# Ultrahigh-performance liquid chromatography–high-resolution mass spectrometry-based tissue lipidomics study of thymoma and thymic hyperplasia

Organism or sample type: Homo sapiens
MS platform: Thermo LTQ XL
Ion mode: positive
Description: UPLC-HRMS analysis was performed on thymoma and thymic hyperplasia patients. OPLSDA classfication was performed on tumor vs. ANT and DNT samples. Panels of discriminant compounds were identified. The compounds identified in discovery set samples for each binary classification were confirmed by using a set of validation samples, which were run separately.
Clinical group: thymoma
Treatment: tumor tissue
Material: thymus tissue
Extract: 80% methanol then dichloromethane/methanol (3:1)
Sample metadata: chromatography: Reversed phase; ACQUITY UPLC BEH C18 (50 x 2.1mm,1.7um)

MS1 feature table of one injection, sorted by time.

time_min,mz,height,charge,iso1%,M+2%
3.67,114.091,1.6e4,-,-,-
3.68,115.122,1.0e5,-,-,-
3.68,185.164,1.1e4,-,-,-
3.74,111.091,9.0e4,1,4,-
3.74,556.528,7.6e4,1,19,-
3.74,141.138,2.5e4,-,-,-
3.81,139.122,4.4e4,-,-,-
3.81,184.180,3.1e4,-,-,-
3.85,268.300,5.8e4,1,14,-
3.85,796.546,2.8e4,1,41,-
3.87,784.582,1.0e4,-,-,-
3.89,800.541,8.7e3,1,38,-
3.90,358.367,2.1e4,-,-,-
3.92,115.122,9.0e4,1,5,-
3.92,311.330,2.0e4,1,20,-
3.92,530.345,1.6e4,-,-,-
3.92,269.283,1.5e4,1,12,-
3.94,116.106,2.4e4,-,-,-
3.94,100.111,2.0e4,-,-,-
3.98,828.609,8.0e3,1,42,-
3.99,792.573,6.8e4,1,39,7
3.99,125.107,2.0e4,-,-,-
3.99,726.528,1.2e4,1,35,-
3.99,845.606,8.1e3,-,-,-
4.01,720.515,1.6e4,1,31,-
4.01,814.556,1.6e4,-,-,-
4.05,118.086,7.6e4,-,-,-
4.05,114.110,9.2e3,-,-,-
4.07,492.460,2.0e4,1,19,-
4.10,844.603,1.8e4,-,-,-
4.12,448.390,8.8e4,1,16,2
4.14,279.159,5.0e4,-,-,-
4.14,893.756,9.9e3,1,62,-
4.15,111.091,9.0e4,-,-,-
4.15,492.440,7.1e4,1,21,3
4.15,447.382,6.2e4,-,-,-
4.15,392.286,1.2e4,-,-,-
4.17,383.362,1.3e4,1,24,-
4.19,816.572,3.7e4,1,40,-
4.23,466.533,1.1e4,1,34,-
4.24,906.750,1.0e4,1,65,-
4.26,504.439,8.0e4,1,23,3
4.26,196.806,8.1e3,-,-,-
4.28,476.426,8.7e3,1,33,-
4.30,808.581,1.5e4,1,45,-
4.31,171.149,3.4e4,-,-,-
4.31,784.582,1.4e4,1,70,-
4.33,438.501,9.0e3,1,33,-
4.35,814.557,3.3e4,1,43,-
4.36,942.844,8.2e3,1,54,-
4.38,719.567,1.8e4,-,-,-
4.38,762.598,8.1e3,1,36,-
4.38,811.600,7.8e3,-,-,-
4.40,528.532,2.1e4,1,29,-
4.43,513.520,1.6e4,-,-,-
4.45,735.562,1.6e4,1,46,-
4.45,802.577,1.5e4,-,-,-
4.45,810.597,1.4e4,-,-,-
4.45,196.807,1.0e4,-,-,-
4.45,512.450,8.3e3,-,-,-
4.47,121.122,9.5e4,-,-,-
4.47,776.563,8.0e3,-,-,-
4.48,842.588,5.6e4,1,45,5
4.50,796.546,3.6e4,1,43,-
4.50,760.583,1.3e4,1,37,-
4.50,852.608,1.0e4,1,49,-
4.50,828.595,9.2e3,-,-,-
4.52,798.562,4.3e4,1,43,-
4.52,448.434,1.4e4,1,32,-
4.53,111.091,7.1e4,-,-,-
4.53,850.592,1.2e4,1,64,-
4.53,608.462,8.7e3,-,-,-
4.53,476.465,8.3e3,-,-,-
4.59,145.169,5.1e4,-,-,-
4.59,822.560,8.5e3,1,65,-
4.60,429.404,8.3e4,1,15,2
4.62,436.341,8.5e4,1,16,-
4.62,118.086,8.0e4,-,-,-
4.62,157.133,1.2e4,-,-,-
4.62,168.123,7.9e3,-,-,-
4.64,111.091,7.4e4,-,-,-
4.64,141.113,9.1e3,-,-,-
4.66,758.530,2.3e4,1,37,-
4.66,808.581,1.1e4,-,-,-
4.66,858.582,8.7e3,1,44,-
4.67,717.551,1.6e4,1,42,-
4.67,806.552,1.1e4,1,52,-
4.67,800.541,1.1e4,1,27,-
4.69,804.536,2.4e4,1,45,-
4.71,782.530,2.5e4,1,41,-
4.71,844.603,1.5e4,1,54,-
4.74,115.122,7.4e4,-,-,-
4.74,778.535,1.4e4,1,52,-
4.76,544.477,3.0e4,1,33,-
4.78,111.091,7.0e4,-,-,-
4.78,521.379,3.0e4,1,20,-
4.78,810.597,1.4e4,-,-,-
4.78,726.527,1.3e4,1,45,-
4.78,1014.815,1.1e4,1,52,21
4.80,572.487,4.0e4,1,24,-
4.80,537.354,1.3e4,1,20,-
4.81,804.609,1.8e4,1,44,10
4.81,516.439,1.2e4,-,-,-
4.83,544.429,9.6e3,1,34,-
4.83,480.548,7.8e3,1,38,-
4.85,121.122,8.5e4,-,-,-
4.85,118.086,6.8e4,1,4,-
4.85,854.566,3.1e4,1,49,17
4.85,825.645,2.8e4,1,44,-
4.85,544.487,7.7e3,-,-,-
4.87,544.438,1.5e4,-,-,-
4.87,840.571,1.5e4,1,52,-
4.87,819.562,7.8e3,1,41,-
4.90,548.517,8.6e4,1,25,4
4.90,111.091,6.6e4,-,-,-
4.92,121.122,8.9e4,-,-,-
4.94,766.535,1.5e4,1,36,-
4.95,804.551,2.5e4,1,51,-
4.99,658.523,7.9e3,-,-,-
5.01,115.122,7.6e4,-,-,-
5.01,678.505,2.3e4,1,27,-
5.01,686.554,2.3e4,1,40,-
5.03,758.530,1.1e4,1,44,-
5.04,574.533,2.6e4,1,39,6
5.06,652.549,1.9e4,1,41,-
5.08,701.589,1.0e4,1,43,-
5.08,1169.711,9.7e3,1,54,26
5.08,680.580,8.6e3,1,49,-
5.10,584.560,6.3e4,1,27,6
5.10,804.536,1.6e4,1,45,-
5.10,782.530,1.3e4,-,-,-
5.13,776.579,9.8e4,1,29,-
5.13,844.603,1.7e4,-,-,-
5.13,526.517,1.5e4,1,32,-
5.15,771.520,9.5e3,1,47,-
5.15,788.540,9.2e3,-,-,-
5.17,678.565,1.8e4,1,40,-
5.21,121.122,8.9e4,-,-,-
5.21,118.086,7.9e4,-,-,-
5.21,824.578,4.7e4,1,43,-
5.21,594.484,1.9e4,1,30,-
5.22,845.671,9.8e3,-,-,-
5.26,928.588,1.5e4,1,45,-
5.28,103.111,2.0e4,-,-,-
5.29,900.558,7.3e4,-,-,-
5.29,820.604,2.0e4,1,42,-
5.35,901.560,2.8e4,-,-,-
5.37,1170.744,3.2e4,1,56,22
5.37,946.635,1.8e4,1,47,26
5.37,128.193,9.3e3,-,-,-
5.37,808.583,8.7e3,-,-,-
5.38,804.552,2.1e4,1,41,-
5.38,860.563,1.5e4,1,49,22
5.38,196.807,8.3e3,-,-,-
5.40,774.563,5.0e4,1,38,-
5.42,111.091,8.4e4,-,-,-
5.42,145.169,5.8e4,-,-,-
5.42,829.676,4.4e4,1,39,15
5.42,116.143,3.2e4,-,-,-
5.42,704.520,2.7e4,1,35,8
5.42,117.138,2.6e4,-,-,-
5.42,324.216,2.4e4,-,-,-
5.42,843.591,1.2e4,-,-,-
5.42,850.593,9.5e3,-,-,-
5.43,115.122,9.5e4,-,-,-
5.43,689.557,3.1e4,-,-,-
5.43,727.573,2.7e4,1,42,-
5.43,795.562,2.4e4,1,41,16
5.43,852.608,2.0e4,1,51,-
5.43,558.471,1.4e4,-,-,-
5.43,810.596,9.8e3,-,-,-
5.43,540.496,9.3e3,1,26,-
5.43,768.551,8.7e3,1,29,-
5.45,792.553,1.0e5,1,30,6
5.45,856.583,5.8e4,1,51,15
5.45,677.558,4.9e4,1,40,-
5.45,536.502,3.7e4,1,26,-
5.45,800.578,3.6e4,1,44,10
5.45,782.531,2.6e4,1,55,-
5.45,818.587,1.4e4,-,-,-
5.45,672.538,1.1e4,1,49,-
5.45,530.440,8.7e3,1,31,-
5.47,196.804,1.2e4,-,-,-
5.47,800.541,9.9e3,-,-,-
5.48,384.934,2.4e4,-,-,-
5.48,356.939,1.1e4,-,-,-
5.48,325.065,7.8e3,-,-,-
5.50,384.346,4.1e4,-,-,-
5.50,134.986,1.7e4,-,-,-
5.50,806.542,1.4e4,-,-,-
5.50,338.341,1.1e4,-,-,-
5.52,790.557,2.5e4,1,56,-
5.52,105.042,2.5e4,-,-,-
5.52,854.624,1.4e4,1,57,-
5.52,273.493,8.5e3,-,-,-
5.53,267.982,4.0e4,-,-,-
5.53,283.018,2.8e4,-,-,-
5.53,386.377,2.1e4,1,27,-
5.53,766.536,1.9e4,1,49,-
5.53,487.038,1.7e4,-,-,-
5.53,428.387,1.4e4,1,23,-
5.53,379.000,1.3e4,-,-,-
5.53,922.536,9.5e3,1,44,-
5.55,265.008,3.6e4,-,-,-
5.55,122.081,2.9e4,-,-,-
5.55,251.143,2.3e4,-,-,-
5.55,223.148,2.0e4,-,-,-
5.55,505.759,1.6e4,2,52,-
5.55,196.807,1.3e4,-,-,-
5.55,307.054,1.1e4,-,-,-
5.56,146.165,2.7e4,-,-,-
5.56,305.078,1.3e4,-,-,-
5.56,494.564,1.0e4,-,-,-
5.56,198.691,8.6e3,-,-,-
5.58,832.583,8.2e4,-,-,-
5.58,806.607,2.0e4,1,44,-
5.58,194.060,1.0e4,-,-,-
5.58,807.546,9.4e3,1,62,-
5.58,806.621,9.3e3,-,-,-
5.58,385.349,8.2e3,-,-,-
5.58,807.532,7.8e3,-,-,-
5.61,132.101,7.2e4,-,-,-
5.61,115.122,4.7e4,-,-,-
5.63,827.662,9.3e4,1,53,8
5.65,130.158,2.0e4,-,-,-
5.65,783.559,2.0e4,-,-,-
5.65,738.504,1.6e4,1,41,-
5.65,905.592,1.5e4,1,29,-
5.65,554.512,8.7e3,-,-,-
5.65,198.688,7.8e3,-,-,-
5.66,784.547,3.0e4,1,46,-
5.68,689.589,1.4e4,1,39,-
5.68,703.573,1.4e4,-,-,-
5.68,143.154,1.3e4,-,-,-
5.68,760.546,1.1e4,1,59,-
5.69,436.341,4.8e4,-,-,-
5.69,784.583,2.6e4,1,42,-
5.69,116.106,2.1e4,-,-,-
5.69,157.133,1.4e4,-,-,-
5.69,182.165,8.3e3,-,-,-
5.71,118.086,8.9e4,-,-,-
5.71,690.582,1.3e4,-,-,-
5.73,116.143,3.3e4,-,-,-
5.73,100.111,1.7e4,-,-,-
5.73,141.113,8.1e3,-,-,-
5.74,115.122,1.0e5,1,3,-
5.74,174.160,8.7e4,-,-,-
5.74,111.091,7.8e4,-,-,-
5.74,145.169,6.7e4,1,4,-
5.74,692.520,4.3e4,1,29,11
5.74,466.533,3.9e4,1,33,-
5.74,139.122,3.3e4,-,-,-
5.74,104.106,3.2e4,-,-,-
5.74,117.138,2.7e4,-,-,-
5.74,184.180,2.7e4,-,-,-
5.74,324.216,2.5e4,1,17,-
5.74,125.107,2.0e4,-,-,-
5.74,430.407,9.9e3,-,-,-
5.74,240.180,7.8e3,-,-,-
5.76,141.138,1.6e4,-,-,-
5.76,857.585,1.3e4,-,-,-
5.76,214.089,8.1e3,-,-,-
5.78,704.578,8.3e3,-,-,-
5.78,460.268,8.0e3,-,-,-
5.79,721.584,8.5e4,1,32,6
5.79,429.404,6.0e4,-,-,-
5.79,530.346,1.1e4,-,-,-
5.79,783.599,1.0e4,-,-,-
5.81,100.288,2.0e4,-,-,-
5.81,930.603,1.7e4,1,48,-
5.81,834.524,8.9e3,-,-,-
5.83,556.564,1.3e4,1,30,-
5.84,782.528,1.4e4,-,-,-
5.84,782.617,9.8e3,-,-,-
5.86,369.351,4.8e4,1,18,-
5.86,782.596,2.3e4,1,34,-
5.86,782.541,1.9e4,1,56,-
5.86,782.606,1.8e4,1,42,-
5.86,747.598,1.2e4,1,72,-
5.88,824.578,6.6e4,1,38,-
5.88,715.573,3.1e4,1,43,-
5.88,718.536,2.8e4,1,35,-
5.88,196.807,1.1e4,-,-,-
5.88,784.509,1.1e4,1,50,-
5.88,882.597,8.9e3,1,70,-
5.91,541.554,1.2e4,-,-,-
5.94,800.540,9.7e3,1,54,-
5.96,566.548,1.6e4,-,-,-
5.96,790.535,1.1e4,1,47,-
5.96,540.506,1.0e4,-,-,-
5.96,540.499,1.0e4,-,-,-
5.98,852.558,9.2e4,1,34,9
6.01,738.504,1.3e4,1,42,-
6.01,810.525,1.3e4,1,43,-
6.03,652.447,1.0e5,1,31,5
6.03,794.567,4.3e4,1,43,10
6.03,624.416,3.0e4,1,41,-
6.03,540.521,2.4e4,-,-,-
6.06,878.573,5.5e4,1,45,8
6.06,437.344,1.0e4,-,-,-
6.10,111.091,6.0e4,-,-,-
6.11,822.597,8.5e3,-,-,-
6.13,603.463,2.3e4,1,27,-
6.13,680.580,7.8e3,1,52,-
6.15,586.437,5.9e4,1,36,6
6.15,659.525,1.0e4,1,41,-
6.17,760.510,1.0e4,1,47,-
6.20,266.284,7.8e4,1,12,-
6.20,549.410,8.5e3,-,-,-
6.23,740.521,8.3e4,1,29,7
6.23,309.315,3.0e4,1,17,-
6.23,806.530,2.9e4,-,-,-
6.23,730.537,2.7e4,-,-,-
6.23,806.465,1.4e4,-,-,-
6.23,806.685,1.2e4,-,-,-
6.23,600.517,1.1e4,1,31,-
6.23,806.455,9.1e3,1,52,-
6.27,827.659,1.1e4,1,45,-
6.27,782.531,9.1e3,-,-,-
6.28,807.603,2.8e4,1,41,48
6.28,746.558,2.2e4,-,-,-
6.28,922.534,1.8e4,1,46,19
6.28,201.645,1.4e4,2,19,-
6.28,572.466,9.4e3,-,-,-
6.28,198.685,8.1e3,-,-,-
6.28,784.548,7.8e3,-,-,-
6.30,828.547,1.9e4,1,49,-
6.30,810.571,9.8e3,-,-,-
6.32,806.546,6.9e4,1,38,-
6.32,806.605,5.1e4,1,47,16
6.32,806.500,2.0e4,1,52,-
6.32,806.641,2.0e4,1,56,22
6.32,806.483,1.9e4,1,56,-
6.32,807.529,1.7e4,-,-,-
6.32,806.662,1.5e4,1,32,27
6.32,806.445,1.1e4,-,-,-
6.32,806.471,1.0e4,1,61,-
6.33,660.638,1.4e4,-,-,-
6.35,764.540,8.7e3,1,56,33
6.36,770.568,6.6e4,1,38,8
6.36,691.573,1.3e4,1,48,-
6.36,802.594,1.0e4,1,54,-
6.38,858.598,9.0e4,1,45,13
6.38,1024.674,3.3e4,1,56,21
6.40,522.595,8.3e3,1,47,-
6.42,599.570,8.3e3,1,39,-
6.43,792.589,7.0e4,1,44,-
6.43,115.122,6.1e4,-,-,-
6.47,555.544,2.7e4,1,26,-
6.47,904.587,7.9e3,-,-,-
6.50,750.561,2.9e4,1,41,9
6.52,773.536,6.7e4,1,40,-
6.53,602.564,1.0e4,1,45,-
6.53,907.513,9.2e3,-,-,-
6.55,703.700,2.2e4,1,39,-
6.55,703.333,1.3e4,2,85,-
6.55,703.165,8.6e3,-,-,-
6.57,716.051,4.5e4,1,11,-
6.57,726.556,2.8e4,-,-,-
6.57,766.571,2.6e4,-,-,-
6.57,704.652,1.3e4,1,50,-
6.58,705.552,2.1e4,1,72,-
6.58,1067.354,1.9e4,2,70,-
6.58,703.390,1.3e4,3,156,-
6.58,184.073,1.1e4,-,-,-
6.58,156.352,1.0e4,-,-,-
6.58,703.318,9.3e3,2,120,-
6.58,703.263,9.2e3,-,-,-
6.60,703.369,1.7e4,2,58,-
6.60,703.842,1.1e4,2,73,-
6.60,704.079,1.1e4,3,106,-
6.60,703.883,1.0e4,3,68,-
6.60,703.890,9.5e3,3,116,-
6.60,741.528,9.3e3,1,43,-
6.60,703.200,8.6e3,-,-,-
6.61,715.549,4.6e4,1,38,-
6.61,704.529,4.3e4,1,32,45
6.61,175.896,3.4e4,2,15,-
6.61,704.501,2.6e4,1,21,52
6.61,156.241,2.4e4,-,-,-
6.61,1066.832,2.3e4,2,151,-
6.61,176.021,2.0e4,-,-,-
6.61,703.360,1.5e4,3,179,-
6.61,198.685,1.4e4,-,-,-
6.61,176.146,1.4e4,-,-,-
6.61,703.861,1.4e4,2,55,-
6.61,703.349,1.3e4,2,102,-
6.61,704.692,1.3e4,-,-,-
6.61,703.911,1.2e4,2,97,-
6.61,704.411,1.1e4,3,73,-
6.61,703.311,1.1e4,2,106,-
6.61,704.158,1.0e4,3,165,-
6.61,703.897,9.9e3,3,65,-
6.61,703.905,9.8e3,3,65,-
6.61,703.975,9.6e3,3,80,-
6.61,703.255,9.5e3,2,139,-
6.61,703.269,9.4e3,2,133,-
6.61,704.096,9.2e3,3,136,-
6.61,704.011,9.1e3,3,87,-
6.61,704.910,8.7e3,1,50,-
